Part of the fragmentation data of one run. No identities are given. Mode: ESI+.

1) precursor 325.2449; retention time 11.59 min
Dominant [20-100%]: m/z 121.085 / 123.057 / 124.061 / 136.110 / 140.168 / 182.166 / 190.137 / 193.110 / 194.150 / 195.091 / 196.124 / 197.135 / 205.162 / 211.098 / 251.067 / 277.289 / 280.194 / 280.231 / 282.143 / 297.192 / 300.794 / 310.177

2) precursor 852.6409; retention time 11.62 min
Dominant [20-100%]: m/z 549.578 / 550.579
Intermediate [5-20%]: m/z 188.126 / 220.067 / 239.273 / 286.123 / 551.582 / 551.627
Minor [0-5%]: m/z 163.173 / 194.150 / 220.092 / 274.165 / 299.108 / 304.127 / 305.142 / 313.340 / 355.140 / 372.161 / 458.264 / 528.134 / 834.690 / 835.680

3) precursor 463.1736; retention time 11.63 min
Dominant [20-100%]: m/z 223.100 / 225.080 / 226.080 / 227.062 / 299.110 / 300.113
Intermediate [5-20%]: m/z 207.067 / 224.102 / 267.039 / 281.097 / 283.076 / 285.056 / 301.114 / 355.125
Minor [0-5%]: m/z 149.064 / 167.081 / 209.055 / 211.062 / 249.099 / 282.091 / 303.072 / 418.280

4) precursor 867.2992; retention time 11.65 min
Dominant [20-100%]: m/z 554.100 / 555.097 / 564.588 / 565.578 / 587.641
Intermediate [5-20%]: m/z 103.090 / 137.083 / 146.103 / 147.122 / 220.074 / 283.128 / 391.341 / 463.084 / 479.193 / 556.098 / 563.585 / 566.576 / 589.601 / 642.160 / 686.217 / 864.504 / 865.511

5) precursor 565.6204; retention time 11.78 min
Dominant [20-100%]: m/z 281.340 / 282.323 / 283.326 / 309.382 / 310.357 / 327.388
Intermediate [5-20%]: m/z 97.116 / 299.355 / 300.361 / 311.360 / 448.281
Minor [0-5%]: m/z 95.099 / 113.076 / 150.111 / 289.051 / 321.292 / 378.269 / 517.341 / 519.349 / 522.323 / 562.492 / 563.450

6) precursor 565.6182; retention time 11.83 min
Dominant [20-100%]: m/z 282.324 / 283.326 / 299.353 / 309.377 / 310.361 / 311.363 / 327.390
Intermediate [5-20%]: m/z 262.156 / 281.344 / 284.339 / 300.358 / 510.257 / 562.417 / 562.484 / 563.543
Minor [0-5%]: m/z 172.948 / 229.197 / 254.164 / 312.378 / 328.388 / 358.187 / 447.251

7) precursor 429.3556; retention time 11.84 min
Dominant [20-100%]: m/z 95.061 / 107.103 / 120.099 / 121.119 / 133.123 / 137.096 / 149.153 / 164.991 / 175.181 / 178.074 / 194.011 / 209.107 / 216.131 / 221.201 / 229.065 / 256.117 / 285.215 / 291.185 / 319.352 / 383.326 / 387.248 / 427.405

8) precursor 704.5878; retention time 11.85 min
Dominant [20-100%]: m/z 563.593 / 564.598
Intermediate [5-20%]: m/z 151.173 / 223.099 / 225.084 / 239.276 / 282.324 / 299.109 / 355.131 / 356.125 / 357.119 / 359.089 / 360.082 / 565.589
Minor [0-5%]: m/z 95.101 / 285.059 / 294.323 / 313.321 / 371.157 / 372.163 / 429.158 / 563.659

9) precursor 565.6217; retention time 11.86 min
Dominant [20-100%]: m/z 282.327 / 283.326 / 299.357 / 310.361 / 311.360
Intermediate [5-20%]: m/z 113.080 / 117.114 / 175.127 / 189.149 / 256.012 / 278.992 / 279.196 / 281.344 / 293.242 / 300.361 / 309.375 / 312.372 / 327.389 / 328.392 / 346.235 / 477.293 / 562.481

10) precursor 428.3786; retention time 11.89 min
Dominant [20-100%]: m/z 113.125 / 121.122 / 127.055 / 140.094 / 149.143 / 159.111 / 161.161 / 180.129 / 185.151 / 192.079 / 195.126 / 210.220 / 271.149 / 281.288 / 298.217 / 307.171 / 307.189 / 317.091 / 329.198 / 351.306 / 425.207 / 426.329

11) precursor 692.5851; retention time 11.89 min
Dominant [20-100%]: m/z 282.328 / 549.571 / 551.591 / 552.598 / 553.601
Intermediate [5-20%]: m/z 113.079 / 121.088 / 124.839 / 125.152 / 164.101 / 193.087 / 239.277 / 276.153 / 313.320 / 381.351 / 390.418 / 406.337 / 435.145 / 545.451 / 550.586 / 647.383 / 692.579

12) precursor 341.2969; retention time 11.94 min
Dominant [20-100%]: m/z 99.094 / 109.119 / 119.103 / 121.118 / 124.091 / 131.104 / 135.139 / 139.094 / 173.138 / 201.130 / 208.124 / 217.136 / 221.118 / 229.177 / 236.292 / 250.227 / 271.214 / 271.294 / 295.226 / 296.222 / 298.226 / 310.304

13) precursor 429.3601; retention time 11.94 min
Dominant [20-100%]: m/z 110.077 / 111.097 / 125.093 / 137.091 / 147.134 / 176.057 / 182.160 / 191.207 / 198.127 / 209.084 / 225.085 / 239.120 / 249.190 / 263.126 / 310.078 / 331.323 / 359.286 / 369.173 / 385.246 / 387.251 / 426.210 / 427.374

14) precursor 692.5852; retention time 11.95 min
Dominant [20-100%]: m/z 239.276 / 549.569 / 551.593 / 552.596
Intermediate [5-20%]: m/z 109.118 / 121.126 / 167.081 / 181.078 / 191.138 / 207.142 / 240.275 / 241.230 / 265.144 / 282.327 / 299.159 / 313.330 / 321.108 / 390.237 / 392.243 / 548.600 / 550.575 / 690.568

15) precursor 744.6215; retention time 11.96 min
Dominant [20-100%]: m/z 603.633 / 604.637
Intermediate [5-20%]: m/z 95.101 / 135.138 / 137.159 / 164.035 / 241.256 / 265.299 / 291.282 / 308.352 / 578.614 / 600.606 / 605.641 / 606.650 / 741.637
Minor [0-5%]: m/z 125.154 / 211.117 / 223.108 / 267.308 / 577.616 / 601.597 / 698.591

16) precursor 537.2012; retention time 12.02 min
Dominant [20-100%]: m/z 225.078 / 282.326 / 285.056 / 299.112 / 355.127
Intermediate [5-20%]: m/z 167.078 / 223.098 / 224.097 / 226.085 / 227.072 / 267.045 / 281.105 / 281.336 / 283.328 / 286.056 / 299.352 / 300.107 / 303.066 / 356.142 / 371.169 / 461.342 / 535.327

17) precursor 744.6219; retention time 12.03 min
Dominant [20-100%]: m/z 603.633 / 604.640
Intermediate [5-20%]: m/z 109.112 / 120.985 / 123.137 / 133.110 / 164.036 / 265.299 / 308.341 / 339.346 / 578.613 / 601.584 / 605.642 / 606.639 / 740.647 / 741.634
Minor [0-5%]: m/z 136.144 / 266.302 / 291.286 / 579.630 / 603.489 / 698.584

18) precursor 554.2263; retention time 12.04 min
Dominant [20-100%]: m/z 223.101 / 224.101 / 225.080 / 285.055 / 299.109 / 300.111 / 355.129 / 356.127
Intermediate [5-20%]: m/z 167.081 / 207.065 / 226.082 / 227.058 / 227.077 / 267.043 / 281.096 / 286.055 / 287.055 / 301.112 / 303.070 / 357.123 / 359.088 / 371.162

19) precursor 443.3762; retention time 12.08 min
Dominant [20-100%]: m/z 107.106 / 121.121 / 153.142 / 160.107 / 161.165 / 179.126 / 189.042 / 201.159 / 203.173 / 209.189 / 230.200 / 235.279 / 245.147 / 252.164 / 261.170 / 311.166 / 317.334 / 335.215 / 339.210 / 398.297 / 424.379 / 441.389

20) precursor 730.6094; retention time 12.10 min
Dominant [20-100%]: m/z 589.615 / 590.617 / 591.617
Intermediate [5-20%]: m/z 95.098 / 112.109 / 121.122 / 133.107 / 164.034 / 233.256 / 294.326 / 308.349 / 415.301 / 564.608 / 685.561 / 686.553 / 728.623 / 730.616
Minor [0-5%]: m/z 139.134 / 155.033 / 167.077 / 212.147 / 412.238

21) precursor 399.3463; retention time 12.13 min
Dominant [20-100%]: m/z 114.108 / 127.097 / 153.088 / 155.123 / 178.153 / 181.089 / 209.112 / 210.185 / 220.174 / 228.131 / 229.012 / 230.079 / 243.112 / 255.114 / 267.158 / 269.014 / 291.222 / 293.358 / 302.034 / 321.346 / 336.285
Intermediate [5-20%]: m/z 165.103

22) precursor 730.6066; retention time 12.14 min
Dominant [20-100%]: m/z 589.613 / 590.619
Intermediate [5-20%]: m/z 135.134 / 150.157 / 181.129 / 294.323 / 591.602 / 592.599 / 728.605
Minor [0-5%]: m/z 109.122 / 111.134 / 124.035 / 199.184 / 266.306 / 275.235 / 297.078 / 321.277 / 325.323 / 341.225 / 563.628 / 699.049 / 727.609

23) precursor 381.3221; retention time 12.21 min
Dominant [20-100%]: m/z 234.149 / 291.217 / 336.281
Intermediate [5-20%]: m/z 112.094 / 120.102 / 121.079 / 126.105 / 149.097 / 178.115 / 179.112 / 182.157 / 209.106 / 263.179 / 265.196 / 268.162 / 275.016 / 279.213 / 292.226 / 312.184 / 321.258 / 337.283 / 351.244

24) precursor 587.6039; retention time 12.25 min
Dominant [20-100%]: m/z 97.042 / 123.057 / 167.168 / 179.109 / 195.086 / 198.083 / 229.190 / 260.145 / 272.183 / 275.151 / 287.117 / 324.176 / 332.184 / 342.235 / 354.113 / 393.183 / 393.272 / 474.263 / 477.237 / 558.119 / 584.161 / 584.366

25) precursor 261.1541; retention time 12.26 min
Dominant [20-100%]: m/z 101.114 / 107.080 / 111.060 / 149.110 / 150.086 / 152.083 / 153.028 / 159.108 / 160.068 / 169.119 / 171.041 / 175.153 / 178.079 / 184.132 / 189.147 / 200.151 / 202.165 / 215.213 / 220.108 / 242.205 / 244.102 / 258.719

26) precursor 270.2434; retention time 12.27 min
Dominant [20-100%]: m/z 168.127 / 225.196 / 226.181
Intermediate [5-20%]: m/z 121.118 / 122.085 / 125.120 / 136.100 / 139.112 / 140.126 / 147.146 / 155.111 / 163.179 / 167.147 / 169.134 / 170.144 / 171.113 / 183.102 / 188.139 / 189.092 / 207.186 / 210.144 / 225.127

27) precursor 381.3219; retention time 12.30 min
Dominant [20-100%]: m/z 153.105 / 234.146 / 291.214 / 336.289
Intermediate [5-20%]: m/z 125.078 / 126.106 / 150.118 / 162.132 / 164.131 / 166.076 / 224.089 / 225.196 / 230.128 / 235.154 / 253.140 / 263.141 / 295.198 / 302.114 / 322.267 / 323.194 / 335.237 / 337.283

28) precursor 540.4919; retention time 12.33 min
Dominant [20-100%]: m/z 282.324 / 283.327
Intermediate [5-20%]: m/z 127.112 / 133.110 / 145.110 / 163.101 / 163.141 / 177.141 / 177.195 / 179.133 / 267.199 / 281.345 / 283.075 / 285.088 / 299.357 / 310.082 / 327.258 / 339.229 / 394.222 / 461.356 / 479.340 / 537.425

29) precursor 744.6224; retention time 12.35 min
Dominant [20-100%]: m/z 603.630 / 604.628
Intermediate [5-20%]: m/z 103.031 / 107.069 / 109.124 / 111.138 / 113.114 / 125.078 / 137.154 / 164.034 / 177.137 / 213.155 / 222.123 / 232.130 / 308.331 / 327.211 / 339.340 / 340.344 / 435.367 / 602.570 / 605.642 / 742.638

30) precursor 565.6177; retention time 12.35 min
Dominant [20-100%]: m/z 282.326 / 310.361
Intermediate [5-20%]: m/z 118.102 / 125.081 / 174.026 / 275.203 / 281.345 / 283.114 / 283.328 / 299.352 / 300.358 / 309.381 / 310.173 / 311.367 / 327.387 / 338.393 / 399.302 / 431.526 / 477.295 / 521.331 / 550.236 / 562.964

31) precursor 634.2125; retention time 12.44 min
Dominant [20-100%]: m/z 224.101 / 225.100 / 226.080 / 227.081 / 285.059 / 286.056 / 287.054 / 299.115 / 300.114 / 301.107 / 302.108 / 356.125 / 357.127 / 358.128 / 359.124 / 376.135
Intermediate [5-20%]: m/z 168.084 / 355.131 / 361.086 / 362.085 / 363.086 / 431.155

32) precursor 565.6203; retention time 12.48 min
Dominant [20-100%]: m/z 282.325 / 299.350 / 310.358 / 327.390
Intermediate [5-20%]: m/z 111.106 / 137.119 / 155.011 / 195.164 / 255.179 / 281.341 / 283.324 / 286.095 / 298.255 / 309.371 / 311.367 / 314.047 / 328.394 / 332.181 / 351.224 / 405.295 / 563.386 / 563.448

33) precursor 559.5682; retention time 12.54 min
Dominant [20-100%]: m/z 97.084 / 123.100 / 130.090 / 203.110 / 230.182 / 251.241 / 255.268 / 274.116 / 279.243 / 281.143 / 282.227 / 295.219 / 302.226 / 318.094 / 349.243 / 361.253 / 387.172 / 413.258 / 487.481 / 518.366 / 545.435 / 557.485

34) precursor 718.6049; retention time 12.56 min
Dominant [20-100%]: m/z 577.609 / 578.609
Intermediate [5-20%]: m/z 109.116 / 125.116 / 135.141 / 239.282 / 265.297 / 308.346 / 575.583 / 576.592 / 577.694 / 579.634
Minor [0-5%]: m/z 95.098 / 103.056 / 123.139 / 167.170 / 199.160 / 340.246 / 434.272 / 452.246 / 580.656 / 715.620

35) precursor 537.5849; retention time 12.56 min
Dominant [20-100%]: m/z 282.324
Intermediate [5-20%]: m/z 281.336 / 283.332 / 299.351 / 300.352 / 461.338
Minor [0-5%]: m/z 121.114 / 125.098 / 137.078 / 159.065 / 205.183 / 253.144 / 254.223 / 254.284 / 269.160 / 284.076 / 284.319 / 289.217 / 312.024 / 325.126 / 348.171 / 495.317

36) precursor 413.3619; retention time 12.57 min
Dominant [20-100%]: m/z 114.107 / 130.103 / 156.131 / 160.018 / 165.193 / 180.140 / 200.123 / 205.091 / 209.101 / 209.195 / 238.136 / 245.220 / 249.069 / 266.169 / 267.178 / 271.194 / 283.170 / 299.144 / 327.204 / 350.167 / 359.214 / 381.113

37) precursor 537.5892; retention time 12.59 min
Dominant [20-100%]: m/z 282.325
Intermediate [5-20%]: m/z 281.339 / 283.325 / 299.353
Minor [0-5%]: m/z 99.061 / 149.049 / 254.291 / 267.078 / 284.331 / 305.181 / 310.367 / 320.124 / 359.266 / 390.363 / 417.260 / 424.282 / 444.303 / 462.247 / 476.333 / 485.391 / 504.511 / 518.326

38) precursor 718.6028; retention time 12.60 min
Dominant [20-100%]: m/z 577.616 / 578.615
Intermediate [5-20%]: m/z 136.138 / 137.106 / 181.111 / 183.125 / 193.099 / 195.134 / 223.095 / 239.274 / 248.284 / 265.297 / 272.192 / 287.211 / 337.404 / 407.240 / 409.242 / 479.324 / 575.599 / 576.592 / 579.612
Minor [0-5%]: m/z 318.256

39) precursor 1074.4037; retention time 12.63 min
Dominant [20-100%]: m/z 299.108 / 355.127 / 356.126 / 357.125 / 359.084 / 371.164 / 429.159
Intermediate [5-20%]: m/z 223.097 / 239.132 / 285.053 / 300.108 / 358.124 / 360.080 / 361.088 / 372.155 / 373.163 / 374.159 / 415.107 / 430.153 / 431.152 / 445.190 / 447.190

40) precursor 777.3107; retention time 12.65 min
Dominant [20-100%]: m/z 223.100 / 225.078 / 285.055 / 299.108 / 355.125 / 356.125 / 357.131 / 359.084 / 371.160 / 372.162 / 373.146 / 429.153
Intermediate [5-20%]: m/z 167.080 / 224.099 / 267.037 / 281.096 / 297.128 / 300.110 / 341.076 / 360.090 / 430.161 / 446.197

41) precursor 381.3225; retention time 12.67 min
Dominant [20-100%]: m/z 234.150 / 279.213 / 291.220 / 336.282
Intermediate [5-20%]: m/z 98.082 / 121.080 / 142.964 / 147.143 / 155.120 / 165.103 / 180.135 / 197.155 / 223.139 / 225.190 / 235.180 / 236.164 / 250.188 / 263.232 / 288.145 / 292.218 / 323.205 / 337.275

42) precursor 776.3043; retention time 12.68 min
Dominant [20-100%]: m/z 223.097 / 285.055 / 299.109 / 355.128 / 356.125 / 359.085 / 429.155
Intermediate [5-20%]: m/z 167.083 / 224.099 / 281.095 / 282.097 / 297.129 / 300.106 / 301.104 / 341.072 / 357.126 / 360.089 / 371.163 / 372.163 / 373.150 / 415.107 / 430.169

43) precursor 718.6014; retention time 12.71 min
Dominant [20-100%]: m/z 577.615 / 578.616
Intermediate [5-20%]: m/z 109.123 / 136.078 / 136.112 / 137.120 / 148.110 / 151.058 / 173.116 / 221.156 / 239.274 / 243.269 / 265.292 / 265.308 / 308.345 / 309.351 / 310.366 / 324.213 / 375.140 / 404.388 / 501.267 / 575.603

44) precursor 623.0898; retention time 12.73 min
Dominant [20-100%]: m/z 394.029 / 414.040 / 416.038 / 456.061 / 476.069 / 478.065 / 540.093 / 558.108
Intermediate [5-20%]: m/z 245.975 / 269.031 / 289.997 / 290.981 / 291.987 / 309.995 / 330.011 / 332.009 / 352.015 / 479.068 / 541.090
Minor [0-5%]: m/z 287.997 / 374.028 / 621.486

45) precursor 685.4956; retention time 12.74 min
Dominant [20-100%]: m/z 111.098 / 115.096 / 133.107 / 142.969 / 176.098 / 195.169 / 196.091 / 218.022 / 218.125 / 235.106 / 260.184 / 272.193 / 289.200 / 299.355 / 310.175 / 341.086 / 415.346 / 496.342 / 497.352 / 547.083 / 559.599 / 683.427

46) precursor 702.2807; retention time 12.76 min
Dominant [20-100%]: m/z 223.099 / 225.080 / 285.055 / 299.111 / 355.127 / 356.120 / 359.087 / 371.156 / 372.163 / 429.157 / 445.197 / 563.601
Intermediate [5-20%]: m/z 167.083 / 224.102 / 267.041 / 286.065 / 341.072 / 342.090 / 357.129 / 358.117 / 360.084 / 373.144

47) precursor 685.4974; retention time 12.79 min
Dominant [20-100%]: m/z 101.067 / 108.073 / 177.140 / 181.106 / 191.137 / 196.101 / 229.190 / 279.179 / 289.218 / 327.056 / 401.303 / 413.365 / 440.283 / 459.360 / 496.348 / 497.355 / 529.535 / 591.392 / 592.358 / 609.498 / 639.616 / 665.579

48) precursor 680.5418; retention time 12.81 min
Dominant [20-100%]: m/z 495.344 / 496.345 / 551.416 / 552.422 / 607.490 / 608.497 / 663.559
Intermediate [5-20%]: m/z 294.267 / 439.280 / 440.275 / 497.349 / 553.422 / 664.568 / 678.548
Minor [0-5%]: m/z 174.115 / 231.193 / 349.202 / 463.921 / 504.315 / 591.401 / 609.498 / 621.401

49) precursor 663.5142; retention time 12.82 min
Dominant [20-100%]: m/z 439.275 / 495.345 / 551.417 / 607.493
Intermediate [5-20%]: m/z 118.115 / 173.144 / 207.135 / 207.169 / 210.182 / 222.163 / 254.088 / 297.146 / 322.222 / 383.215 / 428.519 / 440.273 / 456.314 / 496.338 / 497.357 / 512.368 / 553.424 / 608.489

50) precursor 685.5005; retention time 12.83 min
Dominant [20-100%]: m/z 117.108 / 133.105 / 167.082 / 213.155 / 241.018 / 261.134 / 266.207 / 307.228 / 311.367 / 352.278 / 447.256 / 496.351 / 497.341 / 498.449 / 552.385 / 552.420 / 553.440 / 608.502 / 639.287 / 665.569 / 682.386 / 683.565

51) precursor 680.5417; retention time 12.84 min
Dominant [20-100%]: m/z 439.279 / 495.344 / 496.350 / 551.417 / 552.421 / 607.486 / 608.497 / 663.561
Intermediate [5-20%]: m/z 383.201 / 497.355 / 553.424 / 609.498 / 664.565 / 665.568
Minor [0-5%]: m/z 293.173 / 362.164 / 440.273 / 440.306 / 450.258 / 546.367 / 610.495 / 677.578

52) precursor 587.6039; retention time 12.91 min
Dominant [20-100%]: m/z 123.146 / 137.080 / 174.103 / 225.091 / 258.776 / 317.374 / 329.081 / 330.186 / 331.200 / 337.180 / 337.260 / 341.245 / 367.240 / 383.092 / 385.115 / 402.206 / 484.752 / 518.377 / 584.372 / 584.400 / 585.487 / 585.539

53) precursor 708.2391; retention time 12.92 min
Dominant [20-100%]: m/z 223.098 / 224.101 / 225.100 / 299.120 / 300.110 / 301.113 / 355.126 / 356.127 / 357.129 / 358.125 / 359.120 / 372.162 / 373.161 / 374.159 / 375.154 / 430.156 / 431.157 / 433.166 / 447.196 / 607.489 / 663.564
Intermediate [5-20%]: m/z 360.092

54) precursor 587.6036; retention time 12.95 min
Dominant [20-100%]: m/z 95.107 / 97.075 / 123.064 / 143.114 / 223.137 / 229.123 / 237.161 / 240.058 / 260.065 / 265.229 / 287.197 / 288.035 / 301.108 / 336.072 / 352.096 / 363.121 / 385.194 / 387.095 / 474.402 / 529.464 / 555.105 / 584.365

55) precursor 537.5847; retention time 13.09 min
Dominant [20-100%]: m/z 282.323 / 299.353
Intermediate [5-20%]: m/z 281.340 / 283.328 / 300.363
Minor [0-5%]: m/z 102.109 / 118.912 / 120.101 / 123.057 / 144.071 / 152.095 / 155.128 / 189.082 / 197.114 / 254.287 / 265.140 / 284.329 / 285.092 / 291.196 / 293.112 / 485.394 / 520.060

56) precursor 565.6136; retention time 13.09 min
Dominant [20-100%]: m/z 282.328 / 299.351 / 310.357
Intermediate [5-20%]: m/z 141.109 / 175.002 / 211.128 / 212.267 / 232.163 / 241.971 / 245.135 / 247.059 / 281.345 / 283.341 / 284.323 / 289.192 / 307.158 / 309.377 / 311.362 / 327.390 / 328.391 / 388.182 / 549.988

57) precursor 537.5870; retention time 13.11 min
Dominant [20-100%]: m/z 281.341 / 282.326 / 283.333
Intermediate [5-20%]: m/z 299.352 / 300.360
Minor [0-5%]: m/z 124.103 / 136.060 / 143.129 / 149.052 / 177.136 / 223.128 / 277.201 / 279.113 / 279.215 / 285.066 / 291.069 / 301.359 / 333.214 / 393.210 / 458.254 / 478.397 / 535.410

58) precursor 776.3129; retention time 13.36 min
Dominant [20-100%]: m/z 223.101 / 225.078 / 285.059 / 299.108 / 355.126 / 356.131 / 359.088 / 360.089 / 371.159 / 373.151 / 429.162
Intermediate [5-20%]: m/z 149.070 / 167.081 / 267.038 / 281.100 / 286.060 / 300.112 / 303.076 / 357.126 / 361.086 / 372.162 / 430.146

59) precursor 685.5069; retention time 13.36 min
Dominant [20-100%]: m/z 123.139 / 163.110 / 168.072 / 177.141 / 187.137 / 227.078 / 243.105 / 247.056 / 258.108 / 281.135 / 346.232 / 359.072 / 359.102 / 381.368 / 389.119 / 432.153 / 439.320 / 571.534 / 591.368 / 609.508 / 665.571 / 682.393

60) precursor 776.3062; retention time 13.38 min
Dominant [20-100%]: m/z 223.098 / 285.058 / 299.110 / 355.127 / 356.127 / 357.124 / 359.088 / 371.162 / 429.157
Intermediate [5-20%]: m/z 167.081 / 225.080 / 281.097 / 297.130 / 300.112 / 301.106 / 303.068 / 341.072 / 360.091 / 361.087 / 373.143 / 430.157 / 445.188

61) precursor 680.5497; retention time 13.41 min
Dominant [20-100%]: m/z 439.279 / 495.346 / 496.349 / 551.417 / 552.429 / 607.493 / 608.493 / 663.568 / 664.566
Intermediate [5-20%]: m/z 123.066 / 165.157 / 355.125 / 365.136 / 429.172 / 440.283 / 552.383 / 553.442 / 609.484 / 636.375 / 665.549 / 665.600 / 678.582

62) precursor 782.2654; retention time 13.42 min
Dominant [20-100%]: m/z 223.098 / 224.102 / 227.081 / 285.053 / 299.113 / 300.111 / 301.107 / 355.126 / 356.128 / 357.125 / 358.123 / 359.094 / 360.088 / 361.087 / 373.157 / 374.148 / 375.160 / 431.155
Intermediate [5-20%]: m/z 225.100 / 359.125 / 372.165 / 447.184

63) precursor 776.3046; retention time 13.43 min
Dominant [20-100%]: m/z 223.100 / 285.055 / 299.110 / 355.127 / 356.129 / 359.087 / 371.162
Intermediate [5-20%]: m/z 167.082 / 225.080 / 297.132 / 300.114 / 301.112 / 303.070 / 341.072 / 357.126 / 360.085 / 361.085 / 372.161 / 373.150 / 429.157 / 430.160 / 445.191

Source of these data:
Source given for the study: Colostethus panamansis
Instrument: maXis
Medium: R2A broth
Extract: ethyl acetate
Setting: dorsal skin
Dataset: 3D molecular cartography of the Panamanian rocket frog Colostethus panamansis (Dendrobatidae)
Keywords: Colostethus panamansis, 3D molecular cartography, skin-associated bacteria
MassIVE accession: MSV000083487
